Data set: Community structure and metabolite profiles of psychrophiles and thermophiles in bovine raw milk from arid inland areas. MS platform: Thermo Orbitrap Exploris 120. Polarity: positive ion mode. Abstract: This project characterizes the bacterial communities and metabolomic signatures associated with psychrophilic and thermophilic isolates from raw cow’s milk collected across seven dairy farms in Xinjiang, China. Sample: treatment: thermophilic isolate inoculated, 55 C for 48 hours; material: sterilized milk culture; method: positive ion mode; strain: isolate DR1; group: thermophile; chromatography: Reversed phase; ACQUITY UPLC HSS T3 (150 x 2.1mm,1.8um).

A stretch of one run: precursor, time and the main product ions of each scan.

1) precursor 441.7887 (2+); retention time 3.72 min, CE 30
mz | Relative [%]
102.092 | 100
123.117 | 54
124.324 | 27
202.108 | 42
207.888 | 26
216.124 | 73
224.094 | 27
225.269 | 24
255.475 | 23
284.188 | 35
334.729 | 32
492.549 | 31
585.379 | 32
807.427 | 26

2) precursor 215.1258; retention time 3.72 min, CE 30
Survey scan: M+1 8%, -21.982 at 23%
mz | Relative [%]
62.038 | 7
69.157 | 8
81.267 | 7
89.596 | 10
145.091 | 7
169.340 | 8
215.126 | 100

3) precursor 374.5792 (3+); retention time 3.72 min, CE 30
mz | Relative [%]
123.117 | 59
140.145 | 47
171.126 | 48
202.109 | 100
216.124 | 73
258.173 | 30
284.683 | 26
312.715 | 27
337.601 | 23
362.028 | 21
485.293 | 29

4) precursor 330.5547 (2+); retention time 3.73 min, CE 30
mz | Relative [%]
73.801 | 34
174.968 | 38
226.009 | 47
229.018 | 47
232.010 | 48
241.016 | 51
247.014 | 63
250.018 | 54
274.029 | 100
337.072 | 39

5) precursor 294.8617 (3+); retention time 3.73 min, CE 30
mz | Relative [%]
95.086 | 8
99.044 | 9
102.092 | 51
123.117 | 100
124.121 | 12
140.144 | 12
143.094 | 55
143.596 | 9
145.050 | 18
159.066 | 14
164.611 | 9
165.108 | 13
171.126 | 15
184.134 | 14
193.139 | 45
193.642 | 8
202.108 | 89
216.124 | 42
227.140 | 9
245.150 | 13
246.135 | 13
253.881 | 13
258.171 | 18
271.846 | 8
302.197 | 36
324.218 | 13
345.240 | 15
416.228 | 9

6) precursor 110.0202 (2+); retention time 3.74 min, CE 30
mz | Relative [%]
77.999 | 45
86.007 | 4
87.004 | 100
87.505 | 6
88.004 | 9
89.507 | 38
98.512 | 39
99.014 | 3
99.512 | 8
110.020 | 20
113.964 | 26
118.528 | 3
131.975 | 16
154.991 | 6

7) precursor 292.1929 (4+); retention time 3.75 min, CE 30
mz | Relative [%]
123.117 | 91
124.121 | 12
143.094 | 73
143.596 | 10
145.050 | 22
156.103 | 8
159.066 | 12
162.077 | 9
184.134 | 18
193.139 | 42
193.641 | 8
202.108 | 100
203.111 | 10
216.124 | 38
217.128 | 5
227.140 | 12
234.177 | 6
243.148 | 10
245.150 | 16
250.155 | 19
250.658 | 5
264.669 | 5
284.187 | 9
302.197 | 26
303.201 | 5
324.219 | 8
345.240 | 13
416.230 | 12

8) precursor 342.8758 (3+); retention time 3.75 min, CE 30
mz | Relative [%]
107.258 | 33
110.566 | 36
123.117 | 100
140.395 | 36
143.094 | 79
174.708 | 38
202.108 | 84
216.124 | 54
334.878 | 35
429.878 | 33
435.213 | 42

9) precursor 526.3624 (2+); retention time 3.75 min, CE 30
mz | Relative [%]
123.117 | 100
128.107 | 28
166.159 | 26
184.170 | 64
202.108 | 76
284.187 | 55
284.684 | 25
285.183 | 29
302.197 | 27
325.723 | 32
334.729 | 92
335.231 | 33
375.768 | 97
376.270 | 50
385.271 | 52
456.302 | 19
467.350 | 27
476.318 | 41
476.819 | 27
485.287 | 60
486.290 | 17
526.363 | 69
567.367 | 32
585.377 | 69
586.377 | 19
768.463 | 17
868.554 | 98
869.557 | 51

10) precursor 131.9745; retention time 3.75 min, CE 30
mz | Relative [%]
44.050 | 3
86.097 | 100
88.004 | 10
89.002 | 5
89.940 | 5
107.950 | 3

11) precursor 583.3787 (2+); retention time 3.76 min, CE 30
mz | Relative [%]
123.117 | 50
166.160 | 11
184.170 | 18
202.108 | 48
216.124 | 100
217.126 | 11
284.188 | 20
284.685 | 15
285.183 | 22
302.200 | 8
325.723 | 20
334.729 | 19
375.768 | 18
376.271 | 9
385.273 | 12
391.746 | 13
392.249 | 10
426.275 | 11
432.785 | 9
476.318 | 17
476.814 | 8
485.284 | 34
499.301 | 9
533.333 | 9
567.362 | 8
585.379 | 13
768.467 | 13
868.547 | 13

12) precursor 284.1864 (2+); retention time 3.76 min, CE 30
mz | Relative [%]
60.589 | 6
81.070 | 24
87.319 | 7
123.117 | 56
145.049 | 15
162.076 | 13
202.108 | 100
203.112 | 7
243.147 | 70
243.650 | 14
284.187 | 51
324.216 | 10
445.256 | 30

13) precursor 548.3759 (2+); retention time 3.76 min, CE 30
mz | Relative [%]
123.118 | 81
146.118 | 81
184.172 | 53
190.335 | 41
202.109 | 48
285.180 | 44
498.332 | 50
548.376 | 54
912.577 | 100

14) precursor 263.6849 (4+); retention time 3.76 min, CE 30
mz | Relative [%]
114.565 | 10
123.117 | 100
124.120 | 10
128.108 | 4
143.094 | 44
143.597 | 8
145.050 | 18
162.077 | 11
164.610 | 7
184.134 | 9
184.170 | 4
193.139 | 72
193.641 | 18
202.108 | 82
203.112 | 6
206.147 | 6
227.140 | 10
234.179 | 9
243.148 | 5
245.150 | 14
284.186 | 12
293.192 | 7
302.197 | 50
303.201 | 6
324.218 | 13
345.239 | 24
402.214 | 4
445.252 | 4

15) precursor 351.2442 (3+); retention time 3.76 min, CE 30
mz | Relative [%]
123.117 | 78
124.121 | 7
130.178 | 7
143.094 | 39
143.596 | 9
147.206 | 6
162.077 | 7
184.134 | 12
184.170 | 13
184.634 | 8
193.139 | 56
193.640 | 7
202.108 | 100
203.111 | 8
216.124 | 23
234.178 | 14
245.151 | 7
284.187 | 16
284.684 | 13
285.186 | 12
302.197 | 40
324.215 | 14
334.728 | 35
335.233 | 8
385.272 | 12
485.285 | 12
585.377 | 18

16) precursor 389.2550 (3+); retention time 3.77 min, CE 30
mz | Relative [%]
123.117 | 83
143.094 | 32
184.133 | 18
184.170 | 20
193.139 | 37
193.641 | 11
202.109 | 100
216.125 | 80
284.186 | 19
284.686 | 41
285.186 | 25
302.196 | 32
318.552 | 17
334.729 | 26
485.286 | 17
682.288 | 14

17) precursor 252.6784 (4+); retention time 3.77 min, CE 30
mz | Relative [%]
120.760 | 17
121.247 | 17
123.117 | 100
168.703 | 15
171.126 | 54
193.139 | 37
202.108 | 72
203.894 | 19
258.170 | 39
284.902 | 19
424.322 | 17
634.947 | 23

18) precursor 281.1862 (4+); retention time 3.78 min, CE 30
mz | Relative [%]
123.117 | 100
140.144 | 23
143.095 | 57
145.052 | 18
171.126 | 66
171.628 | 33
202.109 | 98
205.145 | 19
216.123 | 37
258.170 | 39
278.667 | 21
300.078 | 19

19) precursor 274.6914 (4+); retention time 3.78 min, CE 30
mz | Relative [%]
114.566 | 41
123.117 | 100
130.819 | 24
143.094 | 42
193.139 | 68
202.109 | 95
302.197 | 30
315.056 | 28
660.059 | 30

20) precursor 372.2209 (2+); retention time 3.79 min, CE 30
mz | Relative [%]
85.479 | 15
123.117 | 41
137.900 | 17
143.094 | 100
159.066 | 17
184.134 | 25
202.109 | 43
206.912 | 13
216.123 | 74
231.974 | 19
246.135 | 51
250.156 | 28
252.026 | 14
265.161 | 21
479.452 | 16
485.916 | 15
737.177 | 17

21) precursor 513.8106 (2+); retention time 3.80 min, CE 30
mz | Relative [%]
123.117 | 49
153.851 | 24
178.245 | 20
184.134 | 21
202.110 | 27
214.290 | 21
216.124 | 100
306.200 | 22
346.151 | 26
356.703 | 35
447.237 | 22
500.801 | 29
746.410 | 24

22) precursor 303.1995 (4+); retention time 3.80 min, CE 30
mz | Relative [%]
143.094 | 85
153.796 | 47
198.415 | 49
198.844 | 53
202.107 | 100
423.013 | 56

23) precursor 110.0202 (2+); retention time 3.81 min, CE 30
mz | Relative [%]
68.993 | 3
77.999 | 46
86.007 | 4
87.004 | 100
87.505 | 5
88.004 | 9
89.507 | 39
98.512 | 41
99.014 | 3
99.512 | 7
110.020 | 23
113.964 | 26
118.528 | 3
131.974 | 16
154.991 | 7

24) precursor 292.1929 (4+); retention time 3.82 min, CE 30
mz | Relative [%]
123.117 | 98
124.120 | 9
143.094 | 85
143.595 | 9
145.050 | 25
156.103 | 7
159.065 | 12
162.077 | 8
184.134 | 19
184.636 | 6
190.126 | 7
193.139 | 45
193.640 | 7
202.108 | 100
203.112 | 8
216.124 | 42
227.140 | 10
228.124 | 6
243.147 | 9
245.151 | 19
250.155 | 19
250.656 | 6
284.186 | 12
285.185 | 7
302.198 | 28
324.218 | 12
345.241 | 12
416.230 | 11

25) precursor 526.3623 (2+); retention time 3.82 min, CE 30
mz | Relative [%]
123.117 | 92
128.107 | 27
166.159 | 24
184.170 | 74
202.108 | 76
284.186 | 47
284.683 | 24
285.183 | 32
302.197 | 22
325.723 | 25
334.729 | 85
335.230 | 37
375.768 | 100
376.270 | 38
385.271 | 54
467.349 | 22
476.318 | 59
476.820 | 27
485.287 | 57
526.362 | 59
567.365 | 35
568.364 | 14
585.376 | 63
586.381 | 22
668.446 | 18
768.454 | 19
868.554 | 94
869.557 | 40

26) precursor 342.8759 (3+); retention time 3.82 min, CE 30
mz | Relative [%]
123.117 | 100
128.412 | 16
128.763 | 17
143.095 | 66
145.050 | 25
159.065 | 35
172.731 | 16
193.139 | 35
202.107 | 75
215.116 | 16
216.123 | 44
302.198 | 20
346.150 | 29
360.165 | 23
369.682 | 21
543.749 | 22
796.394 | 18

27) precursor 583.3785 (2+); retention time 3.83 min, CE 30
mz | Relative [%]
123.117 | 50
132.579 | 9
184.170 | 27
202.108 | 41
216.124 | 100
284.683 | 13
285.186 | 18
298.199 | 11
320.613 | 11
325.723 | 16
334.731 | 16
375.768 | 30
426.271 | 12
476.316 | 23
485.286 | 32
567.362 | 13
585.377 | 13
699.408 | 12
826.047 | 12
860.505 | 10
868.556 | 12

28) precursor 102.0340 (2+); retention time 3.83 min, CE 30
mz | Relative [%]
56.965 | 25
58.505 | 5
59.060 | 5
67.510 | 15
70.013 | 25
76.515 | 4
79.018 | 100
79.520 | 4
81.521 | 14
85.029 | 3
88.023 | 24
90.526 | 43
99.034 | 4
99.531 | 9
102.034 | 17
110.542 | 4

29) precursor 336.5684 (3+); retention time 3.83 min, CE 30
mz | Relative [%]
123.118 | 100
171.128 | 39
184.469 | 41
196.514 | 39
202.108 | 82
249.944 | 41
257.419 | 33
303.405 | 36
436.760 | 47

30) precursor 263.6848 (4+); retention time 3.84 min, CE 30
mz | Relative [%]
112.918 | 10
114.566 | 16
116.728 | 10
123.117 | 100
124.121 | 12
127.199 | 9
143.095 | 48
143.596 | 12
145.050 | 19
151.644 | 11
162.077 | 14
164.611 | 12
184.134 | 11
193.139 | 75
193.641 | 12
202.108 | 90
210.128 | 12
214.738 | 9
227.140 | 17
234.179 | 11
245.150 | 22
265.706 | 9
302.197 | 42
324.217 | 14
345.239 | 27

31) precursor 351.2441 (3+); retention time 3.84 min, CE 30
mz | Relative [%]
123.117 | 84
133.074 | 14
167.972 | 15
184.170 | 21
193.139 | 68
202.109 | 100
234.179 | 22
284.188 | 31
284.685 | 25
285.186 | 39
302.197 | 28
324.218 | 23
334.730 | 46
485.287 | 27

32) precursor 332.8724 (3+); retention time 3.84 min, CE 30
mz | Relative [%]
114.566 | 12
115.039 | 7
123.117 | 93
124.121 | 9
133.095 | 6
143.094 | 95
143.596 | 12
145.051 | 13
156.103 | 19
159.066 | 27
176.093 | 6
184.133 | 18
190.125 | 11
202.108 | 98
203.110 | 8
216.124 | 100
217.126 | 11
227.140 | 15
228.124 | 9
242.137 | 6
245.150 | 16
250.156 | 27
250.656 | 11
284.187 | 11
416.233 | 26
459.269 | 9
742.052 | 7
827.420 | 7

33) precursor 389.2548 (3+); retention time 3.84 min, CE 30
mz | Relative [%]
123.117 | 88
143.095 | 29
176.364 | 23
184.135 | 31
193.140 | 51
202.108 | 100
211.329 | 20
216.124 | 66
270.339 | 19
282.333 | 17
284.187 | 26
284.684 | 53
285.184 | 36
446.944 | 17
530.321 | 19
800.685 | 21

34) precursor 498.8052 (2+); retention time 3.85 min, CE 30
mz | Relative [%]
115.040 | 5
116.807 | 4
123.117 | 34
159.066 | 10
176.092 | 7
202.108 | 24
216.124 | 100
217.128 | 9
242.140 | 9
284.187 | 14
284.684 | 31
285.185 | 16
286.189 | 5
291.193 | 11
298.202 | 7
391.744 | 12
392.248 | 6
485.287 | 18
500.309 | 5
576.200 | 5
699.411 | 11

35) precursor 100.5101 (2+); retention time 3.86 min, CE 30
mz | Relative [%]
49.240 | 14
49.679 | 14
55.055 | 15
56.965 | 18
59.060 | 100
70.013 | 23
76.187 | 16
79.013 | 16
79.018 | 69
88.023 | 24
90.490 | 14
155.707 | 14

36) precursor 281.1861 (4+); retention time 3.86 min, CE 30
mz | Relative [%]
123.117 | 100
171.126 | 54
202.108 | 86
258.170 | 82
302.601 | 49
579.878 | 50
714.567 | 51

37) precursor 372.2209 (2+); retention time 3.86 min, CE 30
mz | Relative [%]
82.422 | 27
85.066 | 29
102.091 | 29
123.117 | 56
129.055 | 39
139.909 | 33
177.564 | 31
215.116 | 100
216.124 | 94
258.897 | 31
346.149 | 55

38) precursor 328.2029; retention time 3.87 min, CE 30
mz | Relative [%]
58.065 | 34
81.070 | 34
81.905 | 30
89.060 | 33
102.092 | 39
115.085 | 30
123.118 | 86
143.095 | 66
145.050 | 49
169.061 | 28
202.108 | 100
216.124 | 33

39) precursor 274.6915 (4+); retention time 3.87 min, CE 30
mz | Relative [%]
123.117 | 100
143.095 | 54
193.139 | 53
236.491 | 36
245.150 | 38
347.681 | 36
577.686 | 37

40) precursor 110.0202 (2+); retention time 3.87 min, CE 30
mz | Relative [%]
77.999 | 44
86.007 | 4
87.004 | 100
87.505 | 5
88.004 | 9
89.507 | 39
98.512 | 44
99.014 | 4
99.512 | 7
110.020 | 25
113.964 | 26
118.528 | 3
131.974 | 17
154.991 | 6

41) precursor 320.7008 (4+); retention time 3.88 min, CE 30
mz | Relative [%]
143.095 | 81
145.049 | 48
161.094 | 45
162.076 | 46
202.109 | 100
216.124 | 83
288.352 | 43
315.083 | 42
445.234 | 44

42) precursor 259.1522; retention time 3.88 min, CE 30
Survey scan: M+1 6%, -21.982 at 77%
mz | Relative [%]
58.066 | 5
81.070 | 8
123.117 | 9
181.212 | 5
202.107 | 8
211.123 | 5
259.152 | 100

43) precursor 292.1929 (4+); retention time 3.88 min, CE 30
mz | Relative [%]
123.079 | 6
123.117 | 100
124.121 | 14
143.094 | 73
143.596 | 11
145.050 | 19
156.102 | 6
159.066 | 11
162.077 | 7
184.133 | 18
193.139 | 41
193.641 | 6
202.108 | 99
203.112 | 9
216.124 | 42
217.127 | 5
227.140 | 9
228.124 | 6
243.147 | 6
245.151 | 21
250.155 | 19
284.184 | 12
302.197 | 29
303.201 | 6
324.218 | 10
345.240 | 11
402.218 | 5
416.228 | 11

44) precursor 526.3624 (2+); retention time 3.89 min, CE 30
mz | Relative [%]
123.117 | 100
128.107 | 20
166.159 | 28
184.170 | 68
202.108 | 90
284.187 | 55
284.684 | 25
285.184 | 30
302.195 | 28
325.724 | 23
334.728 | 87
335.230 | 32
375.768 | 85
376.269 | 42
385.270 | 55
467.351 | 28
476.319 | 48
476.818 | 23
485.287 | 67
486.293 | 18
526.367 | 38
567.368 | 33
585.375 | 65
586.379 | 18
668.449 | 19
768.453 | 20
868.553 | 100
869.558 | 42

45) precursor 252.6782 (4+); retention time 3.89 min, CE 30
mz | Relative [%]
123.117 | 100
124.160 | 46
143.095 | 55
145.050 | 42
171.126 | 80
202.108 | 87
311.192 | 48
395.700 | 43
983.635 | 43

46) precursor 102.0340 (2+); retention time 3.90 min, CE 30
mz | Relative [%]
56.965 | 26
58.505 | 6
59.049 | 3
59.061 | 6
67.510 | 14
70.013 | 28
76.515 | 4
79.018 | 100
79.520 | 4
81.521 | 14
85.029 | 3
88.023 | 27
90.526 | 50
91.028 | 3
99.034 | 4
99.531 | 9
102.034 | 18
110.542 | 4
111.039 | 4

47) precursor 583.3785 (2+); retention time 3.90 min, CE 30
mz | Relative [%]
123.117 | 24
184.595 | 22
185.692 | 16
202.108 | 41
216.125 | 100
263.003 | 15
284.189 | 16
325.722 | 16
334.729 | 22
375.768 | 25
376.271 | 17
385.274 | 16
389.202 | 16
485.287 | 23
533.315 | 15
585.377 | 15

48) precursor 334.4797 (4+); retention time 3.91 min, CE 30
mz | Relative [%]
143.094 | 48
193.139 | 27
202.108 | 100
609.554 | 25
612.214 | 24
697.051 | 22

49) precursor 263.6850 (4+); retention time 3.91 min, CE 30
mz | Relative [%]
122.530 | 11
123.117 | 100
143.094 | 47
143.596 | 20
145.050 | 20
146.238 | 11
164.611 | 17
192.371 | 10
193.139 | 70
193.641 | 13
196.443 | 10
202.108 | 82
203.112 | 12
266.175 | 11
280.436 | 11
284.188 | 13
302.195 | 54
303.201 | 14
304.205 | 11
324.218 | 14
345.241 | 23
664.074 | 12

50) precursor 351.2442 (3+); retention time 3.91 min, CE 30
mz | Relative [%]
123.117 | 97
161.457 | 24
184.170 | 32
193.139 | 86
202.108 | 100
245.151 | 28
284.188 | 28
284.685 | 36
285.185 | 35
302.196 | 57
334.729 | 42
566.575 | 25
639.129 | 25

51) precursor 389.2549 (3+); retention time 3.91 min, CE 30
mz | Relative [%]
123.118 | 100
140.759 | 28
143.095 | 31
147.576 | 26
184.134 | 45
193.141 | 29
202.109 | 82
216.125 | 50
284.683 | 35
285.182 | 30
334.725 | 28
